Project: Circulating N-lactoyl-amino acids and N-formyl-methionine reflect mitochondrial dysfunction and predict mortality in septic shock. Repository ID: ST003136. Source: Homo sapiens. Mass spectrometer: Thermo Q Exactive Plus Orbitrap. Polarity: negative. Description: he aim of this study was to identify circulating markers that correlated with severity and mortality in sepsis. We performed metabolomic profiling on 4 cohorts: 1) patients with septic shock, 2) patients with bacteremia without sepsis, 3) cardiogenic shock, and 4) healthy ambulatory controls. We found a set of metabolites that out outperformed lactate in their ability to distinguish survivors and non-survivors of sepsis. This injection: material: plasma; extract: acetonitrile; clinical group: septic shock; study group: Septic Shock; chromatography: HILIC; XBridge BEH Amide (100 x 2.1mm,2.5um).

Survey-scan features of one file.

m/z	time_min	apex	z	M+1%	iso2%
303.050	3.89	1.9e5	-	-	-
222.968	3.89	1.8e5	-	-	-
278.975	3.89	1.8e5	-	-	-
286.772	3.89	1.7e5	-	-	-
238.913	3.89	1.6e5	-	-	-
215.014	3.89	1.5e5	-	-	-
195.906	3.89	1.5e5	-	-	-
235.068	3.89	1.4e5	-	-	-
307.119	3.89	1.4e5	-	-	-
298.043	3.89	1.3e5	-	-	-
166.984	3.89	1.2e5	-	-	-
294.113	3.89	1.2e5	-	-	-
226.816	3.89	1.1e5	-	-	-
231.028	3.89	1.1e5	-	-	-
117.929	3.89	1.1e5	-	-	-
128.999	3.89	1.0e5	-	-	-
157.037	3.89	9.7e4	-	-	-
345.155	3.89	9.6e4	-	-	-
275.982	3.89	9.5e4	-	-	-
294.993	3.89	9.5e4	-	-	-
221.034	3.89	8.8e4	-	-	-
277.978	3.89	8.4e4	-	-	-
275.036	3.89	8.0e4	-	-	-
166.861	3.89	7.4e4	-	-	-
138.890	3.89	7.3e4	-	-	-
356.175	3.89	6.3e4	-	-	-
398.104	3.89	6.3e4	-	-	-
335.162	3.89	6.1e4	-	-	-
192.911	3.89	6.1e4	-	-	-
300.068	3.89	5.9e4	-	-	-
173.968	3.89	5.9e4	-	-	-
373.102	3.89	5.7e4	-	-	-
273.092	3.89	5.7e4	-	-	-
112.896	3.89	5.6e4	-	-	-
130.996	3.89	5.4e4	-	-	-
316.890	3.89	5.3e4	-	-	-
255.114	3.89	5.2e4	-	-	-
99.926	3.89	5.0e4	-	-	-
237.003	3.89	5.0e4	-	-	-
114.031	3.89	5.0e4	-	-	-
130.087	3.89	4.7e4	-	-	-
122.976	3.89	4.6e4	-	-	-
301.052	3.89	4.2e4	-	-	-
230.078	3.89	4.2e4	-	-	-
268.801	3.91	7.7e5	-	-	-
210.842	3.91	5.4e5	-	-	-
199.038	3.91	4.7e5	-	-	-
270.798	3.91	4.6e5	-	-	-
266.804	3.91	4.4e5	-	-	-
241.145	3.91	4.1e5	-	-	-
173.004	3.91	4.0e5	-	-	-
208.845	3.91	3.9e5	-	-	-
561.247	3.91	3.8e5	-	-	-
98.967	3.91	3.6e5	-	-	-
197.808	3.91	3.4e5	-	-	-
251.129	3.91	3.3e5	-	-	-
195.811	3.91	2.7e5	-	-	-
130.957	3.91	2.5e5	-	-	-
284.775	3.91	2.1e5	-	-	-
225.113	3.91	2.0e5	-	-	-
328.757	3.91	1.7e5	-	-	-
624.137	3.91	1.7e5	-	-	-
476.183	3.91	1.6e5	-	-	-
201.035	3.91	1.6e5	-	-	-
175.001	3.91	1.5e5	-	-	-
293.176	3.91	1.4e5	-	-	-
227.129	3.91	1.4e5	-	-	-
153.869	3.91	1.2e5	-	-	-
200.986	3.91	1.1e5	-	-	-
186.077	3.91	1.1e5	-	-	-
159.024	3.91	1.1e5	-	-	-
386.716	3.91	9.8e4	-	-	-
132.954	3.91	9.2e4	-	-	-
342.734	3.91	8.3e4	-	-	-
384.718	3.91	8.2e4	-	-	-
168.858	3.91	7.7e4	-	-	-
344.731	3.91	7.4e4	-	-	-
155.866	3.91	7.4e4	-	-	-
330.754	3.91	6.9e4	-	-	-
224.819	3.91	6.8e4	-	-	-
269.051	3.91	6.5e4	-	-	-
237.066	3.91	6.2e4	-	-	-
444.674	3.91	5.8e4	-	-	-
228.813	3.91	5.6e4	-	-	-
502.632	3.91	5.2e4	-	-	-
214.836	3.91	4.9e4	-	-	-
446.671	3.91	4.8e4	-	-	-
388.712	3.91	4.6e4	-	-	-
340.736	3.91	4.2e4	-	-	-
123.056	3.91	3.9e4	-	-	-
201.054	3.94	6.9e5	-	-	-
229.144	3.94	3.0e5	-	-	-
203.051	3.94	2.4e5	-	-	-
225.063	3.94	2.3e5	-	-	-
326.760	3.94	2.1e5	-	-	-
325.081	3.94	2.1e5	-	-	-
199.805	3.94	1.6e5	-	-	-
167.837	3.94	1.3e5	-	-	-
282.778	3.94	1.2e5	-	-	-
324.763	3.94	1.1e5	-	-	-
329.923	3.94	9.9e4	-	-	-
173.045	3.94	6.2e4	-	-	-
288.769	3.94	5.1e4	-	-	-
139.051	3.94	5.0e4	-	-	-
168.067	3.94	3.3e4	-	-	-
84.951	3.96	7.8e5	-	-	-
91.030	3.96	2.2e5	-	-	-
272.795	3.96	1.6e5	-	-	-
169.834	3.96	1.4e5	-	-	-
184.062	3.96	1.2e5	-	-	-
566.333	3.96	1.1e5	-	-	-
331.919	3.96	1.0e5	-	-	-
130.023	3.96	4.8e4	-	-	-
400.692	3.96	4.6e4	-	-	-
382.721	3.96	3.8e4	-	-	-
192.023	3.96	3.8e4	-	-	-
148.040	3.96	3.5e4	-	-	-
102.038	3.96	3.4e4	-	-	-
174.887	3.96	3.2e4	-	-	-
99.045	3.98	6.9e5	-	-	-
160.062	3.98	3.4e5	-	-	-
140.913	3.98	2.6e5	-	-	-
142.910	3.98	1.7e5	-	-	-
326.088	3.98	1.4e5	-	-	-
188.897	3.98	1.1e5	-	-	-
98.949	3.98	9.3e4	-	-	-
236.056	3.98	6.9e4	-	-	-
190.895	3.98	6.4e4	-	-	-
236.953	3.98	5.3e4	-	-	-
136.077	3.98	4.2e4	-	-	-
134.047	3.98	3.8e4	-	-	-
138.020	3.98	2.8e4	-	-	-
232.976	4.00	5.3e5	-	-	-
175.098	4.00	3.2e5	-	-	-
131.071	4.00	3.0e5	-	-	-
443.157	4.00	1.2e5	-	-	-
323.161	4.00	8.2e4	-	-	-
132.921	4.00	6.8e4	-	-	-
172.958	4.00	4.1e4	-	-	-
185.022	4.00	4.0e4	-	-	-
212.887	4.00	3.7e4	-	-	-
126.020	4.00	3.0e4	-	-	-
74.962	4.02	6.8e4	-	-	-
84.029	4.02	4.2e4	-	-	-
613.906	4.04	4.1e5	1	14	31
209.045	4.04	3.5e5	-	-	-
182.032	4.04	2.1e5	-	-	-
209.013	4.04	2.1e5	-	-	-
167.932	4.04	1.7e5	-	-	-
121.944	4.04	1.5e5	-	-	-
436.914	4.04	9.3e4	-	-	-
179.038	4.04	8.0e4	-	-	-
250.982	4.04	7.7e4	-	-	-
215.067	4.04	7.1e4	-	-	-
169.929	4.04	5.1e4	-	-	-
234.976	4.04	4.5e4	-	-	-
378.241	4.04	4.1e4	-	-	-
252.979	4.04	3.3e4	-	-	-
243.018	4.06	8.7e5	-	-	-
239.059	4.06	7.2e5	1	13	34
133.051	4.06	6.7e5	-	-	-
121.029	4.06	5.1e5	-	-	-
319.000	4.06	4.9e5	-	-	-
116.051	4.06	4.7e5	-	-	-
539.250	4.06	4.5e5	-	-	-
119.947	4.06	4.1e5	-	-	-
285.086	4.06	3.9e5	-	-	-
227.104	4.06	3.4e5	-	-	-
320.997	4.06	3.3e5	-	-	-
225.065	4.06	2.8e5	-	-	-
407.173	4.06	2.6e5	-	-	-
327.652	4.06	2.3e5	-	-	-
376.958	4.06	1.9e5	-	-	-
204.080	4.06	1.9e5	-	-	-
378.956	4.06	1.9e5	-	-	-
545.072	4.06	1.6e5	-	-	-
288.060	4.06	1.4e5	-	-	-
334.974	4.06	9.0e4	-	-	-
394.930	4.06	7.4e4	-	-	-
106.041	4.06	7.4e4	-	-	-
555.281	4.06	6.9e4	-	-	-
323.081	4.08	7.1e5	-	-	-
188.056	4.08	6.6e5	-	-	-
349.017	4.08	4.7e5	-	-	-
277.015	4.08	4.4e5	-	-	-
487.113	4.08	3.9e5	-	-	-
429.154	4.08	3.3e5	-	-	-
303.012	4.08	2.9e5	-	-	-
489.110	4.08	1.1e5	-	-	-
336.971	4.08	1.0e5	-	-	-
367.151	4.10	4.8e5	-	-	-
147.030	4.10	4.6e5	-	-	-
280.083	4.10	3.6e5	-	-	-
270.975	4.10	2.9e5	-	-	-
335.115	4.10	2.8e5	-	-	-
351.110	4.10	2.1e5	-	-	-
390.144	4.10	2.0e5	-	-	-
262.986	4.10	1.9e5	-	-	-
279.012	4.10	1.8e5	-	-	-
283.030	4.10	1.4e5	-	-	-
